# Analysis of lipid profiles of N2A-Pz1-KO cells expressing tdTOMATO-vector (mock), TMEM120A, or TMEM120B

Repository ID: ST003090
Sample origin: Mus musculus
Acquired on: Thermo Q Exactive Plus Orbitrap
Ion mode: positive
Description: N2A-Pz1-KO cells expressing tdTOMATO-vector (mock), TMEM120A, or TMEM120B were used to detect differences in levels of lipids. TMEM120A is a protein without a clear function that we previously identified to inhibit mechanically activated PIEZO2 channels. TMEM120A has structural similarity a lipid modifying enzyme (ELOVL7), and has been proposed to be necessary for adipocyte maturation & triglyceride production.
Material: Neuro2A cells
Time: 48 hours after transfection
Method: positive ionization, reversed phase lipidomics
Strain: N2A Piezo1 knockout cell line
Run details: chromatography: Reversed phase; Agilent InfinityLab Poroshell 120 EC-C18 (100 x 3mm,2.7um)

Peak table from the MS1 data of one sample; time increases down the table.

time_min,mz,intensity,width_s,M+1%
9.22,294.2398,3.3e5,16,-
9.22,483.4080,2.3e5,17,-
9.24,272.2579,1.8e6,17,18
9.24,1003.5772,1.0e6,8,56
9.24,342.3724,9.8e5,13,26
9.24,979.5770,9.5e5,9,57
9.24,283.2626,5.6e5,27,22
9.24,550.3132,5.3e5,18,31
9.24,498.4148,4.6e5,12,-
9.24,442.3520,3.4e5,14,-
9.24,1001.5591,3.2e5,8,-
9.24,1025.5593,2.9e5,9,47
9.24,334.2946,2.7e5,14,-
9.24,556.2112,2.0e5,13,-
9.25,658.5091,1.6e6,15,41
9.25,468.3891,1.5e6,17,26
9.25,509.3424,1.3e6,13,15
9.25,444.3677,5.5e5,13,31
9.25,261.2420,5.1e5,13,-
9.25,311.2186,4.9e5,12,-
9.25,372.3467,4.5e5,24,-
9.25,253.2158,4.3e5,26,-
9.25,1027.5773,4.2e5,8,77
9.25,546.2560,4.2e5,20,-
9.25,328.3204,3.9e5,17,22
9.25,376.3415,3.8e5,12,-
9.25,278.2685,2.8e5,16,-
9.25,530.2870,2.5e5,11,-
9.25,397.2949,2.3e5,14,-
9.25,323.2549,2.2e5,17,-
9.25,484.2812,1.9e5,8,-
9.25,540.2481,1.8e5,11,-
9.27,438.3783,9.1e5,19,22
9.27,312.3619,7.1e5,14,31
9.27,610.3706,3.4e5,9,-
9.27,955.5770,2.7e5,8,-
9.27,502.3393,2.6e5,12,-
9.27,554.3807,2.5e5,17,-
9.27,546.3660,2.1e5,7,-
9.27,715.3652,2.0e5,10,-
